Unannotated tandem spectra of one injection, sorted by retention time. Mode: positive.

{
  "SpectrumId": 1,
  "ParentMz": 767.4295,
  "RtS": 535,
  "m_z": [98.1229, 239.8142, 282.0242, 301.3075, 323.9784, 357.1307, 378.3492, 378.9722, 402.7578, 455.2035, 685.4331, 686.4386, 687.4374, 764.4613],
  "rel": [142, 133, 152, 133, 126, 121, 137, 111, 111, 121, 1000, 547, 256, 118]
}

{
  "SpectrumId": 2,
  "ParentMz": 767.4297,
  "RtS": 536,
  "m_z": [186.9947, 266.8932, 346.8971, 355.1529, 357.1432, 455.8016, 505.1301, 521.3018, 685.4376, 685.5190, 686.4346, 687.4568, 691.5269, 693.8296],
  "rel": [147, 153, 105, 151, 179, 99, 97, 101, 1000, 119, 576, 173, 109, 95]
}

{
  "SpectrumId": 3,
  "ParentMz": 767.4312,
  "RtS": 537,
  "m_z": [90.9867, 206.1135, 263.0495, 269.0004, 317.2239, 337.0071, 357.1401, 523.1373, 598.1559, 684.1678, 685.4372, 686.4318, 687.4114, 687.4444],
  "rel": [149, 149, 128, 133, 149, 171, 196, 166, 133, 128, 1000, 644, 196, 179]
}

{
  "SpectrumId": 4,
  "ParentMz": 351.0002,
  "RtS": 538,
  "m_z": [104.9919, 121.1030, 131.0893, 184.8874, 184.9742, 186.8069, 186.8695, 186.9963, 217.7732, 257.2027, 269.0046, 271.8586, 335.1831, 336.1886],
  "rel": [706, 87, 126, 503, 85, 103, 106, 1000, 106, 90, 271, 122, 85, 103]
}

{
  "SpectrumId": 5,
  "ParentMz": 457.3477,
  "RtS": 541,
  "m_z": [104.9929, 129.9905, 186.9983, 213.0049, 222.9242, 222.9630, 240.9827, 254.9818, 269.0073, 291.8867, 294.0104, 408.3280, 440.4130, 457.3519],
  "rel": [105, 83, 136, 87, 74, 87, 82, 76, 87, 89, 94, 73, 82, 1000]
}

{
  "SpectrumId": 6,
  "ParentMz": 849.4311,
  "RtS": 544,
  "m_z": [137.0062, 142.8679, 191.1620, 259.1682, 294.0176, 513.2660, 556.8432, 582.3695, 603.5189, 685.4376, 686.4446, 687.4506, 727.3878, 814.9152],
  "rel": [118, 99, 101, 95, 97, 97, 101, 99, 97, 1000, 522, 138, 108, 103]
}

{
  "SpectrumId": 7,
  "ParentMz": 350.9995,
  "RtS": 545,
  "m_z": [93.0740, 104.9919, 109.0978, 119.0898, 133.1032, 137.9996, 152.0355, 184.8909, 185.8896, 186.9968, 207.2175, 212.2021, 225.8915, 269.0004],
  "rel": [97, 1000, 108, 106, 120, 138, 160, 293, 124, 485, 102, 133, 106, 156]
}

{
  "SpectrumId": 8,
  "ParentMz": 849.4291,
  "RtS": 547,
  "m_z": [104.9917, 254.9840, 255.0455, 268.9975, 369.1885, 376.3180, 435.0590, 453.1866, 576.8591, 666.0293, 685.3398, 685.4335, 686.4346, 846.4510],
  "rel": [197, 126, 91, 137, 126, 101, 103, 93, 91, 99, 91, 1000, 312, 103]
}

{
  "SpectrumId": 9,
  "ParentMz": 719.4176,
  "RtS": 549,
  "m_z": [59.0038, 104.9897, 185.1910, 199.1424, 228.9879, 323.1596, 326.1442, 333.0719, 344.2141, 348.7965, 425.2520, 553.9237, 622.9196, 719.4236],
  "rel": [48, 34, 41, 43, 146, 39, 34, 37, 34, 37, 38, 34, 37, 1000]
}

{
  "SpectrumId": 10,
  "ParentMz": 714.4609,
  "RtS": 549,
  "m_z": [159.0769, 160.0733, 219.1749, 304.9672, 307.1288, 308.1341, 325.1466, 363.1971, 455.1727, 473.1889, 473.2672, 474.1985, 609.3933, 666.4525],
  "rel": [726, 227, 232, 205, 1000, 232, 274, 299, 249, 598, 271, 277, 244, 259]
}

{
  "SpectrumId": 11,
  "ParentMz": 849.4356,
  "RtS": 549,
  "m_z": [104.9962, 112.8436, 124.0003, 174.1625, 175.1322, 185.0990, 186.9936, 383.1376, 518.9943, 535.1547, 602.9377, 685.4329, 686.4391, 687.4432],
  "rel": [110, 108, 115, 104, 102, 108, 100, 121, 104, 100, 94, 1000, 294, 133]
}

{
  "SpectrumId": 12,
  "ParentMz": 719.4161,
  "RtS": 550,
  "m_z": [186.9978, 210.8629, 228.9870, 268.9944, 308.1319, 393.1507, 408.9473, 473.3873, 486.8242, 504.8984, 559.3375, 570.8904, 595.8832, 719.4185],
  "rel": [98, 105, 373, 214, 135, 105, 103, 100, 103, 105, 107, 131, 105, 1000]
}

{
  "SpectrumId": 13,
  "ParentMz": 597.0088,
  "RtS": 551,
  "m_z": [104.9937, 162.9620, 184.8944, 186.9969, 268.9999, 270.0010, 299.3135, 324.8473, 327.3305, 346.1687, 348.8947, 554.1346, 563.5597, 595.4081],
  "rel": [173, 127, 149, 1000, 361, 169, 100, 100, 130, 104, 147, 102, 94, 135]
}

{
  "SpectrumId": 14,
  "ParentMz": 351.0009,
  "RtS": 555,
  "m_z": [104.9918, 160.9552, 184.8881, 184.9865, 186.9980, 188.0026, 247.1903, 266.9084, 269.0033, 278.1691, 291.1811, 333.2973, 349.1609, 349.2799],
  "rel": [1000, 60, 567, 71, 479, 55, 51, 52, 153, 79, 57, 54, 79, 83]
}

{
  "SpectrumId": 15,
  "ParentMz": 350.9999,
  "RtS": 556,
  "m_z": [64.9531, 81.0159, 82.9244, 104.9920, 105.9929, 172.9811, 184.8898, 184.9801, 185.9903, 186.9970, 188.0025, 269.0007, 305.1724, 310.1811],
  "rel": [96, 101, 80, 1000, 90, 88, 717, 74, 84, 672, 90, 248, 84, 92]
}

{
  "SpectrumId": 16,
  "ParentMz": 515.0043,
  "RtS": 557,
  "m_z": [51.9362, 104.9920, 167.1057, 184.8917, 186.8937, 186.9975, 266.8951, 268.9993, 269.9990, 279.9713, 280.9537, 290.9537, 331.9010, 444.3726],
  "rel": [113, 428, 90, 255, 96, 1000, 163, 646, 152, 101, 92, 97, 90, 92]
}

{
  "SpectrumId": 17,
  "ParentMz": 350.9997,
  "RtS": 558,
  "m_z": [104.8574, 104.9913, 105.9920, 176.2024, 183.9673, 184.8918, 184.9957, 185.8933, 186.8979, 186.9964, 226.0648, 247.1496, 268.9986, 270.0033],
  "rel": [114, 943, 97, 68, 116, 371, 101, 264, 70, 1000, 93, 87, 181, 70]
}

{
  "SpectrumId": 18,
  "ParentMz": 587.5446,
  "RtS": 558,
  "m_z": [133.0897, 163.1092, 186.9977, 224.0541, 233.0331, 269.0013, 283.9513, 285.2395, 318.9270, 372.2363, 430.8926, 541.8827, 584.6801, 587.5499],
  "rel": [56, 62, 59, 59, 54, 53, 55, 54, 57, 58, 53, 51, 64, 1000]
}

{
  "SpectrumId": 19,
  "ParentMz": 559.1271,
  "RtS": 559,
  "m_z": [223.0669, 224.0669, 225.0585, 227.0435, 228.9844, 268.9965, 285.0064, 287.0113, 300.0715, 301.0636, 356.0773, 357.0735, 358.0731, 559.1300],
  "rel": [227, 281, 328, 206, 260, 243, 214, 198, 214, 283, 235, 630, 287, 1000]
}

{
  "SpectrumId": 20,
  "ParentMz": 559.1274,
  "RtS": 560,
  "m_z": [207.0353, 209.0425, 223.0670, 224.0644, 225.0597, 228.9850, 282.0539, 283.0447, 284.0506, 288.0127, 357.0749, 358.0710, 359.0689, 559.1349],
  "rel": [199, 306, 483, 246, 251, 256, 194, 346, 194, 224, 518, 229, 241, 1000]
}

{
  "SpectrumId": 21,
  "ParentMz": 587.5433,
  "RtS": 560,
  "m_z": [186.9902, 228.9910, 319.0443, 327.3269, 340.1497, 363.0516, 371.1706, 436.0678, 471.3305, 504.3896, 505.3502, 516.3569, 527.9023, 587.5499],
  "rel": [60, 105, 64, 60, 60, 63, 60, 57, 60, 64, 76, 66, 60, 1000]
}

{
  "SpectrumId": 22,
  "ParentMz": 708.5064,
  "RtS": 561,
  "m_z": [383.1468, 439.2047, 495.2682, 496.2713, 497.2747, 551.3300, 552.3339, 553.3325, 607.3922, 608.3942, 609.4025, 663.4574, 664.4594, 665.4608],
  "rel": [37, 183, 1000, 283, 74, 961, 389, 52, 908, 398, 116, 810, 423, 92]
}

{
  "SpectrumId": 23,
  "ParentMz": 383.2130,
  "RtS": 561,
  "m_z": [105.9948, 133.1033, 135.0005, 136.1141, 174.9720, 175.1457, 184.8861, 222.9783, 301.2121, 302.2153, 302.7943, 303.1405, 303.2166, 319.2436],
  "rel": [104, 107, 100, 107, 123, 111, 109, 139, 1000, 413, 100, 95, 104, 114]
}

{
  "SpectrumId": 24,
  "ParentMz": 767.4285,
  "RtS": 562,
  "m_z": [102.1292, 186.9979, 261.0254, 293.9976, 368.9065, 457.1838, 514.2681, 685.2110, 685.4371, 686.4321, 687.4394, 688.4641, 688.7812, 725.3895],
  "rel": [117, 60, 66, 61, 61, 60, 101, 63, 1000, 500, 264, 78, 61, 64]
}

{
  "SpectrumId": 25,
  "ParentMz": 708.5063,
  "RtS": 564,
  "m_z": [439.2056, 440.2054, 495.2688, 496.2709, 497.2716, 551.3301, 552.3314, 553.3386, 607.3923, 608.3945, 609.3999, 663.4545, 664.4583, 665.4587],
  "rel": [238, 76, 1000, 314, 85, 944, 396, 71, 832, 419, 101, 793, 418, 83]
}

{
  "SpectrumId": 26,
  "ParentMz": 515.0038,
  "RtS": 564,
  "m_z": [104.9925, 144.0949, 184.8879, 184.9830, 185.8829, 186.9974, 188.9751, 206.9201, 211.9909, 240.1352, 257.2514, 269.0007, 372.2406, 408.9843],
  "rel": [677, 101, 165, 132, 156, 1000, 107, 101, 99, 103, 101, 403, 103, 113]
}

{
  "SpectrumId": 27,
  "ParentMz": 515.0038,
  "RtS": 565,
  "m_z": [83.0404, 104.9924, 184.8918, 186.9967, 187.9980, 247.8976, 266.8976, 269.0014, 270.0070, 284.1830, 284.9747, 292.9621, 429.3198, 513.4498],
  "rel": [119, 405, 197, 1000, 166, 98, 146, 449, 96, 100, 94, 125, 98, 110]
}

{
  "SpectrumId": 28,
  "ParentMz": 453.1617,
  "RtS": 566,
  "m_z": [105.9968, 176.0653, 185.8847, 186.9925, 204.9854, 253.1157, 269.1516, 301.2262, 305.1275, 315.1602, 371.1656, 371.8380, 372.1725, 373.1678],
  "rel": [125, 110, 113, 125, 93, 100, 118, 138, 98, 93, 1000, 110, 168, 118]
}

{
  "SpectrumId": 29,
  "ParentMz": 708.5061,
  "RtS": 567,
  "m_z": [383.1441, 439.2044, 495.2682, 496.2716, 497.2732, 551.3293, 552.3345, 553.3384, 607.3922, 608.3963, 609.3997, 663.4539, 664.4588, 665.4628],
  "rel": [55, 190, 967, 238, 76, 1000, 380, 69, 789, 324, 85, 864, 360, 116]
}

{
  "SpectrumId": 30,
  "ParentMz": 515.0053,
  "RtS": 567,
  "m_z": [104.9915, 128.9538, 184.8885, 186.9983, 188.0041, 193.0862, 266.8976, 269.0015, 371.1631, 372.1574, 385.1806, 429.3330, 446.3961, 513.4094],
  "rel": [755, 118, 313, 1000, 99, 107, 167, 554, 103, 118, 118, 210, 129, 107]
}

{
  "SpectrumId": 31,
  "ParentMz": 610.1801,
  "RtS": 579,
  "m_z": [149.0469, 221.0862, 223.0851, 239.0920, 266.9972, 282.2830, 285.0135, 310.3122, 311.3106, 328.9626, 355.0708, 356.0716, 357.0722, 565.5670],
  "rel": [234, 279, 236, 202, 316, 609, 229, 1000, 393, 197, 500, 368, 206, 408]
}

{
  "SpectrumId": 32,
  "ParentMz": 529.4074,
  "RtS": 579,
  "m_z": [104.9921, 164.9354, 184.8856, 185.8812, 186.9979, 200.8497, 202.9830, 281.9581, 313.1265, 344.2330, 355.9038, 458.4074, 527.4456, 529.4108],
  "rel": [51, 63, 54, 55, 106, 57, 59, 51, 74, 53, 60, 71, 52, 1000]
}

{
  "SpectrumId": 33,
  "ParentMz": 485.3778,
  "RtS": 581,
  "m_z": [95.0839, 104.9879, 117.9534, 172.9866, 184.8904, 186.9977, 268.9984, 355.4315, 397.9687, 402.3721, 404.3530, 447.7897, 454.3695, 485.3850],
  "rel": [41, 70, 54, 43, 105, 44, 53, 60, 43, 46, 42, 45, 48, 1000]
}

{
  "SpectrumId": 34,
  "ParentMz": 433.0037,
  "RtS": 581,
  "m_z": [104.9916, 105.9969, 182.9048, 184.8875, 184.9831, 185.8841, 186.9960, 187.9019, 188.0035, 237.0087, 268.9996, 340.3483, 365.2417, 430.3339],
  "rel": [1000, 84, 79, 515, 90, 92, 985, 84, 88, 88, 159, 84, 81, 96]
}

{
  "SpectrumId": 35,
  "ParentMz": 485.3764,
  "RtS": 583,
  "m_z": [156.1381, 177.1224, 185.1481, 187.0014, 211.9852, 227.2058, 232.9364, 236.9230, 254.9763, 293.9875, 304.8603, 403.2162, 465.3755, 483.3524],
  "rel": [849, 924, 924, 867, 755, 811, 830, 849, 773, 943, 1000, 755, 773, 792]
}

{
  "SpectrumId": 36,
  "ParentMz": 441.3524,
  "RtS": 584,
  "m_z": [133.1124, 177.0640, 184.8819, 193.2021, 213.1708, 219.1789, 227.1965, 229.9323, 242.9753, 357.1425, 361.2010, 399.1871, 439.2756, 441.3564],
  "rel": [95, 151, 90, 92, 92, 114, 109, 87, 87, 121, 90, 102, 146, 1000]
}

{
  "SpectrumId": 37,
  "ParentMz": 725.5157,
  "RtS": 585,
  "m_z": [133.0872, 155.1012, 166.0901, 177.1125, 180.1173, 188.1052, 265.1706, 289.8795, 523.3389, 529.3334, 685.4377, 686.4383, 687.4430, 688.4565],
  "rel": [63, 39, 58, 111, 41, 66, 36, 39, 39, 37, 1000, 433, 83, 40]
}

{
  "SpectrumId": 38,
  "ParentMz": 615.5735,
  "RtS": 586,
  "m_z": [104.9927, 161.1395, 227.1981, 233.1486, 246.9246, 255.2459, 283.0107, 348.8972, 356.0652, 372.1637, 373.8881, 385.1861, 386.1800, 615.5804],
  "rel": [131, 118, 137, 108, 110, 98, 98, 135, 106, 152, 123, 308, 118, 1000]
}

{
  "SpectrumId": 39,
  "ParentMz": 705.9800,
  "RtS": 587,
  "m_z": [133.0870, 155.1853, 184.8916, 439.2055, 440.2094, 495.2663, 496.2687, 551.3290, 552.3329, 607.3917, 608.3935, 663.4532, 664.4561, 665.4551],
  "rel": [59, 54, 51, 180, 72, 836, 240, 964, 178, 1000, 407, 803, 265, 59]
}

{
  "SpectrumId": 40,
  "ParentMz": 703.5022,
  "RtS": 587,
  "m_z": [133.0851, 144.0781, 166.0917, 169.2020, 177.1175, 221.1315, 236.1582, 364.1819, 439.2026, 495.2635, 551.3305, 607.3898, 663.4540, 663.5417],
  "rel": [280, 226, 136, 208, 387, 141, 125, 125, 145, 792, 805, 1000, 772, 174]
}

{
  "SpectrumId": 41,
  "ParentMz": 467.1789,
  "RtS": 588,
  "m_z": [90.9756, 104.9919, 105.9927, 144.0161, 184.8916, 219.0170, 277.1207, 325.8072, 328.3317, 364.3489, 385.1800, 386.1817, 387.1708, 387.2124],
  "rel": [148, 135, 133, 161, 478, 115, 115, 143, 120, 120, 1000, 302, 148, 118]
}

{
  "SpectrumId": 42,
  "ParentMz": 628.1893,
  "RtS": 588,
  "m_z": [223.0656, 224.0648, 225.0467, 267.0005, 281.0540, 282.0562, 285.0119, 299.0647, 341.0191, 355.0714, 356.0729, 357.0698, 359.0289, 371.1015],
  "rel": [635, 247, 321, 242, 295, 141, 313, 554, 210, 1000, 568, 345, 147, 309]
}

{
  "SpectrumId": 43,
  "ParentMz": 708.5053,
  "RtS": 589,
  "m_z": [439.2043, 440.2049, 495.2679, 496.2723, 497.2690, 551.3304, 552.3317, 553.3311, 607.3919, 608.3958, 609.4014, 663.4529, 664.4587, 708.5074],
  "rel": [226, 79, 920, 359, 62, 890, 347, 75, 901, 439, 134, 1000, 372, 68]
}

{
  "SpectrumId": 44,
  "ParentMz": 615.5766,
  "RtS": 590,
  "m_z": [133.0942, 187.0007, 199.1317, 228.2500, 282.2856, 283.0713, 348.8122, 357.0670, 358.0644, 385.1869, 404.9930, 419.8574, 613.5391, 615.5774],
  "rel": [131, 162, 108, 127, 114, 108, 108, 116, 348, 171, 110, 116, 114, 1000]
}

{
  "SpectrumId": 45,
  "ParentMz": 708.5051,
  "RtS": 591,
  "m_z": [439.2060, 495.2673, 496.2689, 497.2780, 551.3301, 552.3360, 553.3341, 554.3526, 607.3940, 608.3966, 609.4030, 663.4538, 664.4581, 665.4595],
  "rel": [196, 892, 276, 72, 958, 383, 111, 49, 820, 316, 104, 1000, 418, 74]
}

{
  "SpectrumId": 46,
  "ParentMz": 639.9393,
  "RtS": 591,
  "m_z": [117.0946, 133.0882, 144.0794, 166.0907, 177.1111, 188.0998, 210.1147, 221.1396, 309.3259, 310.3127, 327.3344, 328.3459, 353.2159, 593.6000],
  "rel": [337, 1000, 670, 513, 955, 389, 483, 371, 277, 300, 622, 412, 270, 584]
}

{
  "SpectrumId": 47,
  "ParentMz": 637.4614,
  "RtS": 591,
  "m_z": [133.0906, 166.0905, 177.1128, 199.1220, 221.1393, 221.1679, 228.9840, 309.3259, 310.3115, 327.3376, 341.3373, 377.2270, 421.2300, 593.6015],
  "rel": [869, 312, 407, 301, 265, 221, 399, 208, 1000, 582, 238, 202, 235, 527]
}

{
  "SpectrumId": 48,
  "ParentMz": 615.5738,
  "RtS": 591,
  "m_z": [117.0868, 124.0824, 133.0864, 177.1139, 188.9966, 221.1454, 227.1999, 331.0147, 333.1926, 356.0682, 385.1867, 431.1909, 613.4159, 615.5795],
  "rel": [180, 348, 448, 261, 154, 135, 172, 137, 141, 167, 154, 141, 196, 1000]
}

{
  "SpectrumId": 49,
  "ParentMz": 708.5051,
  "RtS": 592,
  "m_z": [439.2013, 440.2133, 495.2687, 496.2716, 497.2744, 551.3306, 552.3338, 607.3929, 608.3954, 609.3982, 620.4065, 663.4554, 664.4570, 665.4580],
  "rel": [236, 51, 1000, 225, 47, 941, 339, 937, 486, 87, 46, 828, 374, 111]
}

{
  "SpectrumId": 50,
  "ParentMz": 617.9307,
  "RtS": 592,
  "m_z": [133.0861, 144.0787, 166.0870, 168.1059, 177.1143, 188.1041, 210.1180, 221.1430, 331.9415, 353.2159, 372.1605, 540.0071, 615.4483, 615.5809],
  "rel": [670, 857, 250, 254, 464, 543, 270, 250, 325, 282, 262, 254, 738, 1000]
}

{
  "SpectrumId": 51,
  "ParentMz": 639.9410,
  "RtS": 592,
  "m_z": [102.0703, 103.0773, 124.0832, 133.0871, 155.1024, 166.0918, 177.1174, 200.1460, 295.0934, 310.3080, 327.3475, 529.3710, 593.5881, 594.6055],
  "rel": [505, 342, 592, 500, 299, 478, 723, 370, 337, 1000, 788, 304, 364, 353]
}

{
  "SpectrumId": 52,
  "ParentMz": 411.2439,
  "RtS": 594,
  "m_z": [121.0683, 151.0831, 184.8914, 209.1253, 238.0563, 246.9994, 276.1546, 282.0211, 283.8373, 306.7513, 329.2439, 369.1335, 369.2345, 370.1597],
  "rel": [153, 117, 97, 120, 102, 99, 92, 125, 132, 92, 1000, 97, 117, 135]
}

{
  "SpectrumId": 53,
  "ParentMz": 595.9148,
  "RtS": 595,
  "m_z": [103.0710, 133.0886, 144.0788, 146.1016, 166.0918, 177.1119, 188.1040, 309.3251, 310.3114, 311.3115, 327.3337, 371.2470, 503.4028, 513.4028],
  "rel": [208, 1000, 255, 211, 422, 435, 435, 262, 599, 224, 279, 303, 208, 259]
}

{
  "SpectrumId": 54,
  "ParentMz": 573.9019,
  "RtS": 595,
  "m_z": [102.0651, 133.0861, 144.0766, 155.1036, 177.1163, 184.8892, 188.1087, 199.1245, 210.1146, 227.1992, 385.2478, 515.3604, 524.3442, 525.2985],
  "rel": [264, 1000, 939, 188, 542, 367, 188, 339, 315, 212, 249, 318, 197, 233]
}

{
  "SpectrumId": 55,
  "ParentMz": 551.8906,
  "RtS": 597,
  "m_z": [104.9897, 133.0867, 134.0922, 144.0768, 175.1024, 177.1135, 178.1213, 184.8900, 221.1427, 254.2514, 284.8198, 313.1860, 385.1847, 421.2455],
  "rel": [368, 568, 292, 612, 292, 1000, 348, 516, 580, 372, 348, 576, 532, 276]
}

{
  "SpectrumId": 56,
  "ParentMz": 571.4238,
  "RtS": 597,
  "m_z": [133.0888, 155.1000, 199.0963, 199.1340, 282.3001, 320.2422, 333.1892, 341.3682, 346.7910, 349.9338, 497.2811, 498.2726, 532.3615, 571.4184],
  "rel": [362, 439, 188, 232, 258, 214, 196, 218, 277, 210, 1000, 454, 196, 402]
}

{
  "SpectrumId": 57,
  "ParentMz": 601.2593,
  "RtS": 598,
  "m_z": [184.8919, 220.9427, 228.9893, 250.1817, 394.8364, 474.2447, 497.2964, 519.2604, 520.2650, 520.3546, 521.2687, 521.5934, 522.2687, 598.3980],
  "rel": [43, 24, 25, 24, 24, 21, 24, 1000, 275, 25, 60, 24, 33, 57]
}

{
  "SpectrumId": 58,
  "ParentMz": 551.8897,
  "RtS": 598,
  "m_z": [124.0801, 133.0840, 144.0773, 146.0937, 155.0984, 166.0937, 173.1537, 173.9815, 282.2776, 377.2167, 385.1868, 515.3424, 525.2873, 549.3330],
  "rel": [446, 1000, 485, 438, 423, 592, 662, 423, 861, 454, 731, 531, 531, 677]
}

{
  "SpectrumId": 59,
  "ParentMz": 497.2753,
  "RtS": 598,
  "m_z": [186.9926, 226.9866, 233.1573, 248.8468, 268.9926, 281.1237, 305.2556, 308.1236, 309.1172, 365.1921, 441.2141, 442.2235, 444.2303, 497.2809],
  "rel": [101, 125, 94, 103, 96, 92, 109, 96, 136, 90, 466, 160, 121, 1000]
}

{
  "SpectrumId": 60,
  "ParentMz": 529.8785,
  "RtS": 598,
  "m_z": [102.0667, 124.0829, 133.0856, 144.0784, 166.0945, 177.1116, 184.8962, 245.1466, 266.9050, 333.1935, 377.2150, 481.2571, 525.2900, 527.3981],
  "rel": [290, 332, 1000, 228, 415, 264, 264, 168, 166, 161, 212, 218, 199, 168]
}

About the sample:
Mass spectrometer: impact
Preparation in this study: Sea surface water extracted on C18 or carbon solid phase; aerosol collected as sea spray; injections of 5-20 uL; reversed-phase LC on Bruker maXis Impact QTOF.
Method: injection 20 uL
Extract: carbon solid-phase filter
Material: sea surface water
Title: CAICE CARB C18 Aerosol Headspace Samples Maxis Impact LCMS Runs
